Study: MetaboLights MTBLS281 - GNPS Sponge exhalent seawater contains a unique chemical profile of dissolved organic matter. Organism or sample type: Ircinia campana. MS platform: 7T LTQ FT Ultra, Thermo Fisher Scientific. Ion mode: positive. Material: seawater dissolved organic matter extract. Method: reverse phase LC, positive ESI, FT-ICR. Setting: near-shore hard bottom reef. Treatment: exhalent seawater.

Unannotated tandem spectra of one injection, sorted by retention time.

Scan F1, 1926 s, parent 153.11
#Mass	height
85.0791	13.9
92.9453	6.1
94.9462	6.2
111.0591	35.7
112.0450	100.0
124.1179	9.3
126.0828	6.0
136.0083	41.1

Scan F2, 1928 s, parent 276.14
#Mass	height
109.9167	5.5
123.0368	14.6
197.2267	27.4
218.1056	100.0
231.8537	57.3
234.0934	37.5
235.0159	61.6
248.0833	33.8
248.9569	42.3
255.1629	29.0
259.1631	90.4
261.1096	14.5

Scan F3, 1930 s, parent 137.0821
#Mass	height
94.9563	100.0
109.9525	12.0
119.8769	15.1

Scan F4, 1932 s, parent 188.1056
#Mass	height
111.0405	4.2
146.0559	9.7
146.9480	100.0
148.0040	6.4
161.0499	13.8
162.0975	4.7
171.1279	7.2

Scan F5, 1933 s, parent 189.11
#Mass	height
105.1398	6.6
106.9834	11.5
136.0820	4.7
142.8865	7.7
144.9931	6.8
147.0425	14.8
148.0399	100.0
149.1909	7.5
161.1630	24.6
162.1685	17.1

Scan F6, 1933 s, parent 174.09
#Mass	height
132.9078	100.0
146.1369	6.2
146.9564	6.4
149.1819	4.7

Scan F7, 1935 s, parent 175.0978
#Mass	height
105.0093	6.8
106.9680	8.5
118.9423	7.3
121.1387	4.9
129.1102	6.9
132.8804	26.2
134.1040	100.0
135.0146	16.8
147.0802	34.9
148.0518	45.7
157.0894	6.5
158.0574	10.0
160.0010	5.5

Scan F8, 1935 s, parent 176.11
#Mass	height
95.0630	10.3
108.1156	11.7
130.0667	4.5
134.0633	15.1
134.9247	100.0
135.9983	12.7
148.1389	10.3
149.1210	13.4
158.1006	4.6
161.0962	40.4

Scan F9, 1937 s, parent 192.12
#Mass	height
59.9526	11.9
109.9541	100.0
111.0954	5.3
112.1358	6.2
133.0090	5.3
135.9911	5.8
148.0248	7.6
148.8757	6.0
149.9654	18.0
150.8658	27.2
164.0867	7.0
164.9747	29.8
174.0798	9.6
175.2189	37.0

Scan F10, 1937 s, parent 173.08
#Mass	height
91.0684	4.2
116.8994	21.3
127.0335	8.2
130.9584	30.0
131.9202	100.0
133.0128	7.9
143.8320	4.3
145.0443	42.0
145.9412	82.4
158.0960	25.6

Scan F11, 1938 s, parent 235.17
#Mass	height
151.0351	4.0
179.0627	100.0
189.2108	5.8
193.1664	4.6
207.0533	8.2
217.1190	15.1

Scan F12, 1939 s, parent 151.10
#Mass	height
81.1147	4.2
94.9706	9.8
105.0288	4.1
107.0422	8.8
107.9676	4.9
108.9324	26.2
109.9639	98.2
110.8693	100.0
122.1193	8.9
123.0308	16.8
124.0293	48.5
133.0357	9.9
134.0089	54.4

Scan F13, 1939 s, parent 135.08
#Mass	height
67.0510	4.6
93.0920	13.9
93.8730	76.8
95.1016	5.7
107.0905	29.2
107.9359	43.9
119.9487	100.0

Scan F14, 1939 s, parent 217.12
#Mass	height
98.0130	6.3
105.0872	4.4
110.9818	4.1
123.0684	34.5
132.8686	25.0
134.8995	4.1
135.9204	4.7
146.0308	4.1
147.0756	8.2
148.9850	11.5
158.1819	6.4
161.0510	17.5
163.1716	4.4
170.9980	4.8
171.9661	6.4
175.0603	100.0
176.1574	49.5
177.0039	43.1
181.0068	5.0
187.8201	5.2
189.0550	40.6
189.9389	23.8
199.0663	33.1
200.1180	41.0

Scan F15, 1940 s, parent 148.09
#Mass	height
94.0776	4.1
104.9477	4.5
106.8943	100.0
120.0665	19.0
120.9244	57.1
131.0702	8.5
133.0807	16.3

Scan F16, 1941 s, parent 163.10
#Mass	height
81.0258	9.7
95.0610	11.8
96.9829	9.7
106.9742	34.4
108.9791	8.5
110.1318	10.1
119.0362	23.0
119.9980	8.0
121.0363	47.2
122.0969	85.8
123.0070	41.7
131.0323	6.1
134.8425	100.0
136.0161	90.5
144.9929	56.6
145.9358	73.2
147.9978	22.9

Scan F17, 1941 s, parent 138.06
#Mass	height
69.9631	4.0
94.1011	8.6
94.9540	33.5
95.9579	100.0
96.9670	20.8
109.0165	4.2
110.0021	24.1
110.9445	14.5
120.0441	5.9
120.9096	21.7

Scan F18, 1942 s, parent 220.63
#Mass	height
108.0653	11.8
109.9117	11.4
111.1219	14.8
121.1481	4.5
134.9497	6.9
137.0151	6.2
138.1357	6.3
139.1436	4.4
146.1821	4.8
151.1325	12.8
161.1680	8.8
163.9630	25.7
175.1436	34.4
176.9847	22.5
178.1476	33.3
179.0199	34.4
189.0806	6.5
191.0820	8.0
192.1701	17.0
193.1421	31.2
202.0645	30.9
202.9763	100.0
204.1007	18.7

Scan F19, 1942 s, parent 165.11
#Mass	height
94.8762	12.0
108.9382	10.0
121.1490	4.2
122.0731	5.8
123.0354	17.6
124.0758	9.2
124.9811	5.3
136.9196	100.0
138.0136	4.9
147.1472	9.5
147.8714	7.2

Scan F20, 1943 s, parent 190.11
#Mass	height
82.9264	4.7
94.9233	7.8
104.9354	5.7
111.1271	8.2
122.0258	10.0
145.1623	6.3
146.0260	11.6
147.0728	11.2
149.0823	100.0
150.0386	58.8
160.9649	4.4
162.0278	29.0
163.0452	71.9
172.0203	14.4
173.0408	17.4
175.0131	8.7

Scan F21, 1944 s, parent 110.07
#Mass	height
67.9063	14.0
68.8790	100.0
81.9870	29.9
82.9872	47.8
93.0790	10.1
94.9656	5.9

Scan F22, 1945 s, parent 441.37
#Mass	height
233.0352	9.4
289.9917	19.8
313.0997	19.9
320.3782	12.5
321.1988	10.2
331.8775	25.6
345.0430	14.0
354.1638	15.8
359.1176	9.8
362.1175	5.8
363.2808	13.4
376.7946	10.1
395.3622	19.6
398.4495	21.6
400.2793	15.6
401.1421	18.1
414.1141	15.2
422.9619	100.0
423.4775	75.5
426.0919	50.7

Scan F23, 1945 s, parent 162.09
#Mass	height
83.9554	8.9
94.0685	9.6
119.9088	23.1
121.0861	100.0
121.9152	38.6
134.0069	53.8
135.0654	68.2
145.0947	23.9
147.0134	22.8

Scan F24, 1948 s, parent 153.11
#Mass	height
72.0128	4.7
106.9035	12.5
109.0699	8.1
110.0433	38.7
110.9993	55.2
111.9029	100.0
113.0715	4.1
122.9991	5.4
124.0042	5.8
124.8720	20.4
126.1094	26.0
134.9209	52.9
136.1055	47.4

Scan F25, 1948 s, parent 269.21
#Mass	height
97.0779	16.5
111.0441	12.8
129.0183	7.6
187.0755	8.7
190.9864	7.5
199.1151	12.8
204.9475	4.5
210.0078	4.6
211.1267	9.4
212.0940	31.6
213.0425	100.0
222.0661	8.3
223.2150	12.3
225.1810	5.5
227.2890	14.8
228.1153	31.5
229.0842	4.2
241.1602	11.2
242.1667	12.9
251.0313	36.4
254.1437	4.4

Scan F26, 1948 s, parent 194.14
#Mass	height
86.0551	5.3
109.0967	20.5
109.9609	17.6
110.9975	39.1
124.0487	13.9
135.0856	7.9
136.0361	9.1
136.9967	12.5
138.0841	24.8
143.0264	4.2
149.0778	13.5
149.8867	16.1
152.1678	90.6
153.0643	100.0
154.1106	5.0
161.0312	4.8
163.9475	6.0
165.9876	30.4
167.0062	8.5
176.1338	54.4
177.0490	93.6
179.2330	17.5

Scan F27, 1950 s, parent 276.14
#Mass	height
106.9605	7.1
146.8642	7.1
148.1223	4.6
165.9038	8.7
187.9727	5.1
192.0810	13.7
193.0730	16.0
194.1008	9.0
199.0863	6.7
202.1215	8.5
222.9249	17.4
231.1921	60.1
232.0047	35.2
234.1675	11.8
235.2308	15.3
240.0184	12.9
246.2079	5.7
247.1734	8.5
248.0076	16.9
249.1805	39.8
258.0767	100.0
261.1980	6.3

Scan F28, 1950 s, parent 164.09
#Mass	height
56.0478	5.8
96.0601	44.0
104.8905	11.3
107.9606	7.0
111.1207	4.0
117.8846	16.1
118.8599	4.6
120.9186	33.5
121.9050	63.4
124.0246	6.5
134.0338	23.2
135.9813	26.6
137.0534	100.0
147.0717	45.9
148.9057	32.4

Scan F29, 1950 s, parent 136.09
#Mass	height
67.9581	13.3
93.9253	8.9
94.9515	100.0
95.8631	13.4
107.1274	16.2
107.9998	32.1
108.9502	48.4
110.0379	5.9
118.9902	14.1
121.1300	12.8

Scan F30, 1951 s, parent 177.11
#Mass	height
82.0535	16.0
95.0665	14.8
107.0969	18.2
108.9325	31.3
111.0592	9.3
118.9958	8.8
121.1628	20.4
123.1043	10.0
124.0785	6.4
131.0287	10.1
135.0446	58.8
136.0315	100.0
137.0991	62.3
148.0883	6.8
148.8548	57.0
150.1150	62.5
158.9989	42.3
159.9720	46.4
162.0960	13.1

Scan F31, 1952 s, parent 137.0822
#Mass	height
94.9363	100.0
96.0358	4.2
109.0382	6.4
109.9726	17.5
119.9382	14.8

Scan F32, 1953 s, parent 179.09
#Mass	height
110.9262	5.1
123.0389	6.6
135.9449	7.8
136.9629	100.0
138.1629	11.1
150.9333	9.5
152.1103	4.3
161.0668	17.7
162.1709	8.7

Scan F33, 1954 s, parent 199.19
#Mass	height
69.9405	13.3
71.9891	12.8
83.0196	30.3
95.0427	19.8
95.9714	65.7
98.1177	14.1
112.0183	34.0
114.9525	17.7
125.8685	27.5
128.8992	63.3
132.1386	20.7
136.0656	13.9
139.0761	11.0
142.9394	20.6
146.0798	15.1
153.0175	13.6
154.2017	29.8
156.9926	16.8
158.0183	22.5
159.2041	15.4
164.1207	6.1
166.8676	8.3
171.0389	100.0
171.9288	19.4
173.1768	21.5
180.9921	60.0
181.9435	47.5
184.1563	54.0

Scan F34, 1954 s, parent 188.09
#Mass	height
120.0092	19.0
124.0040	4.4
132.0283	24.9
146.0507	9.5
147.0099	100.0
148.1422	30.6
160.0973	45.0
161.0527	40.1
170.0092	55.9
171.0344	5.2
172.1171	4.5
173.0463	21.9

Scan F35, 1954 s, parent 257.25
#Mass	height
89.0936	41.8
97.1173	12.2
103.0899	68.8
106.8919	37.7
117.0327	10.9
131.1454	44.7
149.0658	24.8
159.1157	49.8
171.1407	32.5
175.0970	65.4
177.0190	15.3
183.0368	24.1
185.0176	41.1
187.1096	41.2
195.2350	24.8
197.1567	48.3
201.1022	61.1
211.9785	22.0
213.1815	61.0
214.1309	11.5
215.0533	44.7
216.1159	40.1
218.2355	13.4
230.0878	45.2
239.0914	100.0
240.0394	75.1
241.0863	18.5
255.7405	15.5

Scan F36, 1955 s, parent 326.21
#Mass	height
213.1318	6.8
217.1574	4.1
244.1440	8.1
269.2350	39.8
270.2538	100.0
298.0737	10.3
309.2292	11.1

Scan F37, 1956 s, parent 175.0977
#Mass	height
81.0070	4.3
95.0193	5.7
104.8507	6.9
106.9358	9.3
119.0891	8.4
132.9544	24.8
133.9950	100.0
135.0054	13.0
147.0598	17.8
148.0609	51.6
156.9729	7.3
158.0765	22.2
160.1678	8.2
173.0936	6.7

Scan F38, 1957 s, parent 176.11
#Mass	height
81.9571	100.0
96.0960	6.4
119.0534	5.4
119.9136	6.0
130.0782	4.3
134.0941	16.4
135.0908	43.9
136.0025	9.4
148.1644	33.2
149.1857	41.4
159.1197	5.9
159.9993	6.2
160.9758	25.2

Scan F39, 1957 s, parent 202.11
#Mass	height
120.0905	12.6
134.0465	9.5
145.1310	8.9
146.0504	7.4
157.1233	7.9
158.0265	6.1
159.0691	14.5
159.8998	34.5
161.0022	100.0
161.9680	18.2
173.0721	5.8
174.1129	30.6
175.0814	27.3
184.1243	6.9
185.0643	20.3
186.9683	13.3

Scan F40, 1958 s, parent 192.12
#Mass	height
60.0438	12.2
109.9755	100.0
111.9255	6.8
121.9566	5.1
133.1442	6.1
146.0840	7.7
149.1266	13.3
150.0183	17.3
150.9976	38.7
152.1126	14.1
164.0549	12.6
165.0339	26.9
174.0200	11.7
175.2209	22.4
176.9662	9.0

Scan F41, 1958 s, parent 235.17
#Mass	height
123.0317	4.3
163.1092	7.6
179.0996	100.0
191.1679	5.2
207.2077	15.6
217.0745	19.0
218.2386	12.4

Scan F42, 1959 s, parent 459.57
#Mass	height
232.9167	4.4
316.3715	18.2
337.3852	25.9
347.2095	15.1
350.0933	19.1
351.1193	9.7
368.7303	31.8
374.9587	4.7
380.0399	13.3
382.0054	23.2
385.2971	8.7
395.1377	6.5
397.2774	15.5
416.0771	12.4
420.2053	12.5
432.2762	9.3
441.2405	100.0
442.0888	23.2

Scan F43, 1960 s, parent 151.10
#Mass	height
94.9276	9.3
108.9253	81.5
109.9556	67.8
110.8959	100.0
121.8890	5.7
122.9117	18.4
124.0037	47.6
132.9913	9.0
133.8833	22.6

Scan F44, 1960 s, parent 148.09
#Mass	height
80.0386	4.9
90.9450	6.5
93.9650	4.3
97.0396	4.8
106.0481	4.0
107.0070	64.7
108.0675	7.3
120.0383	62.4
121.0588	100.0
133.1247	15.1

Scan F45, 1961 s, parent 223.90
#Mass	height
105.0891	13.7
110.0286	8.3
118.0837	7.4
124.0104	16.5
126.0569	12.3
148.9977	9.9
163.1634	16.8
164.0760	8.9
165.0553	24.4
168.0395	7.3
175.1208	7.9
176.8526	38.7
178.0206	21.4
179.0511	38.3
180.1572	21.0
181.1498	32.2
182.0264	40.0
183.0647	20.1
194.1965	8.3
195.0789	77.6
196.1115	100.0
197.0352	31.7
204.9604	58.7
205.9671	94.1
207.1627	30.6
208.1101	7.7
209.1657	15.1
222.1442	24.4

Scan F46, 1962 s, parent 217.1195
#Mass	height
68.9865	4.5
116.9926	4.8
130.1209	4.1
134.0717	5.9
137.1083	8.4
146.9104	11.7
157.0958	4.4
158.0066	29.8
159.1049	15.5
160.9685	27.8
170.9963	24.3
173.0079	9.9
174.0936	8.8
175.0665	100.0
176.0148	13.6
177.0494	21.0
184.0784	10.1
189.1118	69.2
190.1389	14.8
199.2039	23.6
200.0883	15.0
202.2534	16.7

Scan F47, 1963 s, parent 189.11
#Mass	height
81.0328	11.6
91.0572	7.6
111.0023	5.9
117.1187	4.2
132.1093	26.0
133.0645	14.1
135.1036	11.6
143.1304	11.6
146.0021	12.8
146.9910	47.1
147.9913	7.3
149.0854	20.4
161.0861	100.0
162.1213	42.4
171.1352	16.8
172.1957	8.1
174.2072	45.8

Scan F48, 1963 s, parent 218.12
#Mass	height
109.1294	5.7
118.9167	7.0
136.1377	29.8
137.0744	11.0
147.0932	4.8
148.1593	7.7
159.0066	23.6
162.2037	24.1
172.1400	8.1
174.0047	13.5
175.2078	21.9
176.1095	100.0
177.0953	34.4
178.1430	31.6
186.0771	6.6
187.9945	16.3
189.2334	13.7
190.2007	44.0
191.1441	45.7
200.1351	29.5

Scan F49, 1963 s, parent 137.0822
#Mass	height
68.0155	4.3
69.0022	7.5
93.0057	4.4
93.9618	4.6
94.8957	40.0
95.9128	100.0
97.0151	22.5
107.0183	4.3
109.9115	35.7
111.0158	7.9
119.9618	14.4
121.0613	18.5

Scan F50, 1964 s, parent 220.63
#Mass	height
110.1389	31.2
110.9878	13.8
112.1484	35.0
122.0659	13.9
133.9246	21.6
136.0582	51.7
137.1255	33.7
150.0749	25.2
151.0525	23.6
161.1300	28.8
162.0185	25.6
163.2025	18.8
163.9743	17.0
164.8003	17.6
175.2027	45.5
175.9905	30.7
177.1263	19.7
178.1242	88.9
179.0696	84.7
180.1546	62.6
191.2181	44.6
192.1513	82.9
193.1858	52.6
202.1417	39.2
202.9470	100.0
204.1231	36.0
205.2169	38.8
206.2307	27.0

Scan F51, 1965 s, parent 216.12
#Mass	height
98.9450	7.8
109.0412	7.6
110.9978	5.4
134.0368	5.4
137.0497	4.5
142.8985	4.8
149.0957	14.2
169.9190	6.1
171.0130	9.7
172.0419	6.5
173.0829	40.6
174.0425	46.4
175.1538	100.0
176.0291	49.5
185.0865	4.7
187.0085	14.4
188.1167	27.0
189.0672	50.3
190.0361	5.9
198.0534	16.5
199.1313	57.4
199.7914	5.4
201.1707	4.2
